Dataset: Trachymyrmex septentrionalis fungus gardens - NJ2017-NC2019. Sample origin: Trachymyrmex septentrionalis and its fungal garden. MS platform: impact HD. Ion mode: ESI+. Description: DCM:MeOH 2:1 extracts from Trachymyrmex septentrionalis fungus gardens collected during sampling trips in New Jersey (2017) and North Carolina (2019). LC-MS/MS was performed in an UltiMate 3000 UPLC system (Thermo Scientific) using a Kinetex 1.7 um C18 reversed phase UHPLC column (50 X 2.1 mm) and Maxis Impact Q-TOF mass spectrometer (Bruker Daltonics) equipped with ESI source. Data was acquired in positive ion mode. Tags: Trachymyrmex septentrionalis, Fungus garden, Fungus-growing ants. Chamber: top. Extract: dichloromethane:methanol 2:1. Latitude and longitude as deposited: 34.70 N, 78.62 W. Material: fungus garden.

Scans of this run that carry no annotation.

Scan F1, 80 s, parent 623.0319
623.0312	98
559.0219	5
558.0158	32
541.0075	10
540.0042	100
477.9846	40
475.9893	24
457.9766	7
455.9832	20
415.9669	16
413.9698	16
393.9630	25
351.9510	9
333.9413	5
331.9444	13
291.9280	5
289.9314	8
269.9233	5

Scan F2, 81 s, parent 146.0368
146.0370	100
128.0244	11
118.0379	8
117.0309	14
104.0211	11
95.0193	2
94.0340	2
91.0245	13
77.0060	3

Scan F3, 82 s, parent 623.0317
623.0317	100
558.0159	34
541.0060	8
540.0038	96
477.9858	40
475.9892	22
457.9801	7
455.9842	18
415.9666	17
413.9709	16
393.9638	26
373.9557	5
353.9461	5
351.9526	10
331.9454	13
291.9280	5
289.9328	10
269.9223	5

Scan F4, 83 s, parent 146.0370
146.0367	100
129.0272	1
128.0258	6
118.0383	12
117.0312	9
105.0050	2
104.0208	6
103.0265	1
95.0195	4
94.0372	1
91.0248	12
89.0084	1
86.0698	1
77.0082	4

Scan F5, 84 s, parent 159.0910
159.0938	6
144.0222	7
130.0432	6
129.0449	9
116.0225	15
114.0286	30
89.0088	14
73.0159	7
72.0118	100
69.9954	21

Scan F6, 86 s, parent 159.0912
144.0211	8
130.0397	7
129.0439	4
116.0227	18
115.0323	6
114.0289	19
89.0097	8
72.0118	100
69.9956	16

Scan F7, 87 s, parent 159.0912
144.0216	11
129.0449	15
128.0380	6
116.0222	11
115.0289	4
114.0288	22
105.0409	4
89.0081	4
72.0119	100
69.9958	10

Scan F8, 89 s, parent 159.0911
144.0192	7
141.0479	5
129.0462	9
117.0440	4
114.0285	19
105.0419	4
89.0082	7
72.0112	100
69.9961	23

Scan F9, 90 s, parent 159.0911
144.0209	4
130.0429	4
116.0239	5
114.0284	14
72.0119	100
69.9962	14

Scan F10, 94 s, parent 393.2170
357.1914	20
355.1784	25
310.1747	10
309.1714	67
307.1531	48
231.1255	10
230.1231	100
216.1067	53
212.1110	26
210.0945	10
198.0949	19
182.1004	13
180.0797	10
164.0863	16
150.0695	26
120.0562	12
116.0433	11
86.0660	11

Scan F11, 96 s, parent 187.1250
162.0335	100
144.0212	40
116.0233	26
89.0089	4

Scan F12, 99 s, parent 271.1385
271.1396	100
269.1221	7
195.0820	6
179.0514	7
173.0736	7
165.0708	9
165.0356	6
163.0515	6
149.0736	6
149.0362	8
147.0574	7
135.0563	12
123.0539	7
121.0378	9
119.0597	7
107.0572	7
105.0427	8
91.0257	7

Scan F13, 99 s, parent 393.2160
357.1930	16
355.1790	25
339.1799	14
310.1773	12
309.1702	62
307.1537	39
230.1231	100
223.0780	12
216.1062	53
212.1122	17
210.0933	16
198.0970	16
194.0974	12
182.1008	12
164.0852	17
154.0631	13
150.0687	51
120.0551	12

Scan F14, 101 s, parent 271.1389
271.1388	100
269.1233	7
193.0667	10
181.0637	7
175.0554	7
167.0834	7
163.0537	12
153.0334	9
151.0558	7
149.0727	13
145.0768	9
135.0564	16
123.0549	13
115.0284	7
109.0367	8
107.0592	8
105.0413	15
95.0198	7

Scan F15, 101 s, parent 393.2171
358.1984	8
357.1918	12
355.1790	26
339.1808	11
310.1750	11
309.1694	51
307.1561	29
231.1281	11
230.1234	100
223.0773	12
216.1060	41
212.1114	19
198.0941	29
182.0982	15
164.0851	20
150.0694	23
120.0544	15
86.0661	9

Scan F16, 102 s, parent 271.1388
271.1392	100
195.0829	13
177.0695	11
175.0544	10
173.0784	11
165.0713	11
163.0529	10
149.0742	13
148.0537	13
147.0571	13
146.9828	9
137.0353	15
135.0569	19
131.0609	13
119.0601	20
107.0578	19
93.0411	10
91.0247	12

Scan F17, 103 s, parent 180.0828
125.0362	5
121.0563	5
121.0391	7
120.0552	100
119.0578	5
105.0426	6
105.0045	14
103.0258	56
97.0357	6
93.0405	10
91.0245	10
77.0060	7

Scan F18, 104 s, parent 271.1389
271.1396	100
181.0774	12
165.0712	13
163.0557	22
161.0749	20
149.0726	11
137.0367	16
135.0552	21
133.0769	13
131.0605	10
125.0350	12
123.0534	20
121.0394	11
119.0596	10
109.0750	13
109.0384	10
105.0426	11
93.0406	10

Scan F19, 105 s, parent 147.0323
147.0323	100
132.0557	5
131.0214	5
130.0068	37
129.0175	13
121.0209	4
120.0180	34
104.0216	4
102.0064	7
92.0188	48
91.0224	8

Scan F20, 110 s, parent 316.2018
316.2009	30
217.1103	6
216.1060	100
209.0277	6
195.0484	6
187.0543	5
185.0150	5
176.0698	20
173.1069	12
159.0432	49
155.0460	6
119.0614	5
115.0139	27
109.0368	10
102.0642	11
99.0156	18
86.0661	9
85.0338	5

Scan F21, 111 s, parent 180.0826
161.9975	24
152.0116	19
134.0002	24
125.0321	7
124.0135	35
121.0403	7
120.0549	100
109.0374	5
107.0581	6
106.0008	8
105.0409	10
105.0142	6
103.0263	59
99.0162	6
97.0364	5
96.0167	10
91.0245	16
77.0069	9

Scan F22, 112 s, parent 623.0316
623.0316	100
558.0149	32
541.0065	10
540.0038	96
477.9843	38
475.9900	21
457.9788	7
455.9837	18
415.9664	15
413.9712	15
393.9632	23
351.9517	9
333.9393	5
331.9447	13
290.9162	5
289.9315	7
269.9240	5
125.9656	5

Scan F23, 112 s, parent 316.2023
316.2021	19
236.0110	4
217.1102	6
216.1064	100
176.0712	18
169.1114	4
160.0462	6
159.0436	50
144.0412	5
115.0121	17
102.0631	10
99.0161	12
86.0655	8

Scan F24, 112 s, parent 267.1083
267.1086	19
221.0276	11
205.9917	6
178.0090	7
163.0525	8
159.0218	6
151.0179	9
149.0727	7
147.0555	8
145.0803	8
137.0394	8
121.0600	6
120.0550	100
111.0538	6
103.0267	14
95.0198	6
93.0400	9
91.0250	6

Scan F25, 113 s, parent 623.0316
623.0316	100
558.0148	30
541.0059	9
540.0040	95
477.9854	35
475.9893	22
457.9778	6
455.9825	19
415.9660	14
413.9715	13
395.9623	4
393.9632	23
353.9455	4
351.9504	10
331.9442	12
291.9281	4
289.9316	8
287.9363	4

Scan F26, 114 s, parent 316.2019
316.2017	26
217.1099	7
216.1061	100
176.0720	21
159.0439	55
144.0436	5
126.0306	7
115.0123	18
102.0627	9
99.0144	13
87.0133	5
86.0657	13
85.0338	5

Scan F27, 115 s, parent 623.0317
623.0319	96
558.0145	30
541.0059	11
540.0040	100
477.9854	38
475.9905	20
457.9782	6
455.9839	19
415.9653	15
413.9701	15
393.9642	23
353.9448	4
351.9512	9
331.9445	13
329.9471	4
290.9158	6
289.9320	7
269.9238	5

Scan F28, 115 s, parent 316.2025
316.2008	27
217.1098	8
216.1056	100
176.0722	19
159.0432	49
144.0426	5
123.0911	4
115.0121	17
102.0622	7
99.0154	13
86.0654	10
84.0499	5

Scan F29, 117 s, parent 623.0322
623.0318	100
558.0157	27
541.0071	10
540.0038	85
477.9857	36
475.9910	19
457.9789	5
455.9831	15
415.9655	12
413.9717	13
395.9601	4
393.9639	18
373.9560	4
353.9449	4
351.9505	7
331.9447	10
329.9481	4
289.9302	6

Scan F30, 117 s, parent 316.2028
316.2014	27
217.1115	7
216.1066	100
177.0754	4
176.0720	23
160.0488	6
159.0430	64
144.0423	5
123.0926	5
115.0122	18
102.0636	7
99.0156	16
86.0662	15
85.0337	6
84.0509	5

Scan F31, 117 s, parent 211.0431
196.0025	10
165.0356	9
152.9948	13
149.0370	32
147.0177	7
139.0144	9
134.0105	11
121.0388	100
121.0033	11
119.0594	23
111.0187	12
109.0365	8
107.0245	7
105.0424	10
95.0195	23
91.0242	27
84.9282	7
79.0229	8

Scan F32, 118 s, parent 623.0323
623.0312	100
558.0145	27
541.0065	9
540.0043	91
477.9854	35
475.9903	18
457.9787	4
455.9824	17
415.9655	12
413.9710	13
395.9584	4
393.9630	19
353.9472	4
351.9502	8
331.9441	10
329.9491	5
289.9303	6
269.9223	4

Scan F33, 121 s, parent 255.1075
255.1081	16
193.0305	11
175.0149	12
167.0490	6
167.0121	13
149.0367	87
137.0705	6
135.0559	7
134.0114	9
123.0535	11
122.0428	9
121.0387	100
121.0046	11
109.0359	7
105.0420	6
95.0198	12
91.0250	10
77.0065	8

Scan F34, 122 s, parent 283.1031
283.1025	100
281.1265	15
281.0859	12
265.0916	9
221.0972	7
205.0322	7
179.0486	7
175.0891	7
175.0551	9
157.0800	7
151.0543	7
151.0229	11
149.0755	8
149.0359	10
147.0685	11
137.0340	8
109.0364	12
96.9997	7

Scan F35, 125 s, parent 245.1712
169.0655	9
165.0692	10
151.0520	8
147.0571	7
139.0517	7
135.0546	9
127.0499	7
123.0570	8
119.0613	16
117.0455	6
109.0374	12
107.0590	11
105.0417	10
95.0195	10
91.0257	7
86.0662	100
84.9976	23
69.0374	7

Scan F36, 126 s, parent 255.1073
255.1054	14
193.0282	8
175.0200	10
168.0198	8
167.0144	12
159.0595	7
149.0722	8
149.0369	100
147.0570	10
134.0128	6
122.0426	7
121.0389	90
121.0013	7
119.0588	7
109.0377	9
105.0415	15
95.0205	15
91.0246	16

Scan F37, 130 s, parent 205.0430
205.0436	28
148.0340	9
148.0175	6
147.0325	100
132.0199	5
131.0347	4
130.0036	13
129.0195	5
120.0189	11
105.0410	5
104.0208	5

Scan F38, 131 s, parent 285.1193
285.1184	100
283.1394	31
283.1023	33
267.1065	10
161.0747	13
161.0402	9
153.0322	11
151.0520	10
149.0735	11
147.0571	16
142.0984	12
133.0403	10
125.0335	10
119.0587	11
116.0441	11
107.0558	10
105.0419	28
86.0658	18

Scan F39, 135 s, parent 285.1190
285.1194	38
283.1407	15
283.1049	17
239.0402	21
193.0301	7
161.0757	7
152.0207	9
151.0531	12
151.0161	100
149.0375	27
145.0782	7
135.0554	6
125.0345	6
123.0183	6
121.0387	7
105.0415	5
95.0200	6
86.0654	8

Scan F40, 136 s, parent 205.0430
205.0433	19
148.0174	13
147.0323	100
132.0195	8
130.0042	14
129.0188	5
120.0183	9
92.0195	4

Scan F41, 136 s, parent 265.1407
248.1149	7
232.1173	4
167.0833	7
166.0658	9
161.0755	7
149.0710	6
149.0359	10
147.0331	5
139.0500	4
133.0770	4
131.0616	9
121.0575	9
120.0545	100
119.0587	6
105.0422	7
103.0262	6
79.0227	5
72.0483	28

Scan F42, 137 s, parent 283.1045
283.1026	18
281.0900	5
267.0740	5
239.0400	18
193.0314	9
179.0502	4
151.0521	9
151.0165	100
149.0363	17
123.0175	6
121.0396	6
109.0371	5

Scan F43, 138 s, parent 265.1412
166.0658	14
161.0761	4
121.0574	8
120.0548	100
119.0587	5
107.0207	5
105.0403	4
72.0481	46

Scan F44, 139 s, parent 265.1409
263.1129	6
166.0648	15
149.0735	4
145.0776	4
143.0633	4
133.0768	5
131.0235	6
125.0701	18
121.0599	7
120.0548	100
119.0601	4
116.0447	4
105.0419	5
103.0257	9
93.0408	4
72.0479	46

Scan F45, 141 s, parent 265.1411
166.0659	15
149.0368	5
145.0779	4
125.0701	12
123.0546	4
121.0580	6
120.0547	100
107.0227	5
103.0253	8
93.0406	6
72.0484	45

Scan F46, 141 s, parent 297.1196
297.1187	100
295.1010	19
279.1046	8
161.0734	9
149.0719	7
148.0539	10
147.0575	10
145.0781	7
137.0359	11
136.0517	86
135.0563	9
123.0553	12
119.0586	8
119.0232	25
107.0571	8
105.0424	7
91.0238	18
86.0660	9

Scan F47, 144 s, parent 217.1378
146.0947	34
135.0572	7
133.0780	5
123.0553	4
119.0607	4
109.0380	7
107.0581	7
105.0419	7
95.0561	7
95.0191	9
93.0409	5
91.0245	16
86.0661	100
81.0379	5
79.0230	5

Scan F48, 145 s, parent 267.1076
267.1068	100
265.0908	10
221.0259	17
177.0701	10
173.0753	10
161.0749	10
151.0516	11
149.0717	10
149.0388	9
147.0561	14
145.0756	9
131.0603	14
125.0332	14
121.0376	11
119.0598	23
109.0387	12
105.0421	11
95.0213	11

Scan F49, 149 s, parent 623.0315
623.0325	100
558.0159	30
541.0059	11
540.0042	93
478.9845	5
477.9861	33
475.9901	19
457.9799	6
455.9827	16
415.9676	11
413.9711	11
393.9640	21
353.9463	5
351.9506	6
331.9442	11
323.1373	5
289.9322	5
269.9232	5

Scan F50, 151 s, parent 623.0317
623.0312	100
559.0195	4
558.0149	25
541.0059	9
540.0041	85
477.9854	32
475.9890	18
457.9804	6
455.9843	17
415.9665	11
413.9701	11
393.9630	18
351.9519	6
339.1334	7
331.9445	9
329.9511	4
323.1353	5
289.9296	5

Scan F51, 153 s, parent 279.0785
279.0772	15
213.0965	21
204.0260	61
186.0142	30
155.9895	44
125.0656	9
124.0615	100
123.0530	6
122.0451	8
109.0209	4
108.0170	66
95.0310	6
92.0201	25

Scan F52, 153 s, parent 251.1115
251.1112	34
233.9962	10
232.9929	100
190.0012	5
188.9987	58
149.0719	6
147.0585	6
145.0773	6
143.0620	5
142.9893	12
135.0566	6
133.0046	6
131.0621	5
121.0385	8
119.0592	6
105.0421	7
105.0061	14
79.0230	5

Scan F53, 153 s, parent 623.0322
623.0316	100
558.0172	28
541.0068	10
540.0045	88
477.9859	36
475.9903	20
455.9815	18
415.9657	13
413.9702	13
393.9645	20
351.9517	7
339.1310	4
331.9435	9
329.9483	4
323.1367	6
289.9299	5
279.0801	5
269.9237	4

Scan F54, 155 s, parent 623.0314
623.0318	100
558.0165	28
541.0063	9
540.0035	85
477.9858	33
475.9895	20
457.9798	5
455.9828	15
415.9664	12
413.9712	11
393.9651	16
351.9523	7
343.1641	5
331.9451	9
325.1514	5
323.1367	6
289.9309	6
279.0783	10

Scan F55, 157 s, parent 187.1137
143.0626	4
141.0474	5
128.0372	7
123.0923	8
114.0082	15
109.0745	100
107.0582	15
105.0403	9
95.0205	6
93.0387	5
91.0234	9
81.0392	16
79.0233	6
67.0210	10

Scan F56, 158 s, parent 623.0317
623.0317	100
558.0146	26
541.0067	8
540.0037	83
477.9845	33
475.9905	20
455.9832	18
415.9666	12
413.9713	13
393.9646	19
351.9524	8
339.1338	4
331.9451	9
325.1517	6
323.1360	5
289.9311	6
281.1241	5
279.0789	5

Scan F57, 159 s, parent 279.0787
279.0780	10
213.0971	19
204.0263	50
186.0136	25
155.9891	39
125.0650	6
124.0614	100
123.0534	4
122.0457	11
121.0579	4
120.0546	42
108.0170	67
103.0270	5
95.0303	5
92.0199	30

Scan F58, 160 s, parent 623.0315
623.0322	100
558.0154	30
541.0062	9
540.0038	98
477.9845	37
475.9903	23
457.9771	7
455.9825	18
415.9669	13
413.9723	13
393.9626	16
367.1621	8
351.9523	9
339.1305	6
331.9442	12
325.1517	8
323.1345	9
289.9310	6

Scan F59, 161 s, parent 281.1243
281.1238	42
213.0970	9
204.0258	18
186.0134	8
161.0747	5
155.9894	15
145.0781	5
131.0612	4
124.0618	43
123.0533	6
121.0577	7
120.0549	100
119.0593	4
108.0166	25
103.0259	13
95.0284	4
93.0403	7
92.0202	11

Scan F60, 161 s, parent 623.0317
623.0322	100
558.0156	28
541.0064	8
540.0041	91
477.9863	32
475.9902	18
457.9782	5
455.9829	17
415.9673	12
413.9720	9
393.9642	18
367.1652	7
353.1464	5
351.9510	7
331.9448	9
325.1520	9
323.1374	9
281.1252	6

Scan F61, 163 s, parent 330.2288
328.1706	10
231.1543	14
217.1056	7
199.1254	9
173.1086	21
171.1284	100
165.0706	9
149.0729	7
145.0781	7
139.0517	7
137.0357	7
135.0576	7
132.0764	15
123.0541	8
109.0379	9
95.0194	7
86.0656	20
72.0480	80

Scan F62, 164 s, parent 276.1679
223.1169	51
205.1048	40
177.1072	45
166.0643	19
163.0910	28
159.0963	25
151.0898	18
145.0772	22
139.0515	67
135.0564	18
124.0616	18
120.0548	100
111.0535	81
107.0578	19
101.0320	18
97.0357	31
93.0414	17
86.0659	66

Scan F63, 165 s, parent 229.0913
193.0652	30
169.0653	100
165.0692	39
151.0531	85
149.0733	31
147.0577	41
141.0676	77
137.0715	30
123.0546	81
119.0591	45
109.0382	29
107.0580	36
105.0426	64
99.0154	48
95.0566	47
95.0194	30
93.0400	29
91.0247	30

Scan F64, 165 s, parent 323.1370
323.1360	100
321.1224	22
305.1282	15
213.1094	10
175.0931	12
161.0746	11
159.0962	11
149.0739	13
147.0574	16
145.0782	19
143.0626	13
135.0558	15
133.0777	11
121.0406	11
120.0535	11
119.0602	14
109.0371	13
105.0414	15

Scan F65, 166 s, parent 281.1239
281.1232	35
279.1076	15
263.0056	100
219.0128	17
204.0248	10
203.9883	21
159.0946	10
155.9890	9
145.0789	14
135.0564	11
131.0614	9
124.0612	29
120.0548	14
119.0594	10
109.0373	12
108.0173	15
99.0157	11
86.0665	20

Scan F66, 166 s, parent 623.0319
623.0325	100
558.0163	27
541.0093	9
540.0042	86
477.9855	30
475.9899	18
457.9788	6
455.9834	15
415.9664	11
413.9714	11
393.9643	17
367.1642	5
353.9456	5
351.9517	8
331.9440	10
325.1519	5
323.1364	8
289.9319	5

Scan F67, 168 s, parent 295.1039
295.1029	100
277.0889	7
175.0905	9
175.0547	6
163.0566	8
161.0754	10
159.0951	8
157.0804	6
149.0735	9
145.0800	11
135.0559	8
133.0789	9
131.0609	10
123.0548	7
119.0589	14
109.0371	11
107.0584	10
105.0420	9

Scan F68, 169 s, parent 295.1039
295.1033	100
276.1441	10
187.0936	8
175.0899	8
169.0812	8
161.0747	12
159.0959	10
159.0601	8
145.0788	13
143.0631	9
135.0567	8
133.0771	9
131.0607	12
121.0398	9
119.0597	10
107.0582	11
105.0418	12
95.0564	8

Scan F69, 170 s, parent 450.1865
288.0526	19
274.0908	15
267.1406	16
251.0754	14
199.0532	51
195.0247	27
181.0401	25
177.9961	29
177.0134	93
175.0584	14
153.0434	31
151.0156	20
145.0378	100
131.0233	21
130.0249	100
120.0548	26
99.0265	38
84.0144	17

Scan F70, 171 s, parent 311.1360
311.1364	100
309.1567	43
309.1220	44
293.1244	26
175.0925	23
165.0704	25
161.0744	26
149.0718	24
147.0577	28
145.0780	33
135.0558	34
133.0767	26
131.0612	23
123.0539	23
119.0594	22
109.0377	29
107.0575	23
105.0419	32

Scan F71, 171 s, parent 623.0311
623.0320	100
558.0161	29
541.0063	10
540.0044	95
477.9868	30
475.9900	19
457.9814	5
455.9837	19
415.9676	11
413.9714	13
393.9659	16
367.1650	6
351.9525	7
339.1680	7
331.9443	9
325.1530	11
323.1371	14
289.9316	7

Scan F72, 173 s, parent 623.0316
623.0322	100
558.0156	26
541.0043	8
540.0046	85
477.9852	29
475.9901	18
457.9795	5
455.9821	15
415.9664	12
413.9709	10
393.9639	20
367.1662	6
351.9510	6
339.1677	7
331.9441	9
325.1527	11
323.1371	13
289.9322	6

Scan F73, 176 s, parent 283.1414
283.1378	67
281.1235	58
205.1043	65
165.0692	79
161.0740	100
149.0730	61
147.0574	96
145.0781	95
135.0568	78
133.0762	79
131.0602	74
123.0549	80
121.0759	62
119.0595	86
109.0371	75
107.0576	60
105.0424	85
99.0150	61

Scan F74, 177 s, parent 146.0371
119.0425	6
118.0384	71
117.0310	66
92.0279	12
91.0243	100
90.0160	4
65.0043	5
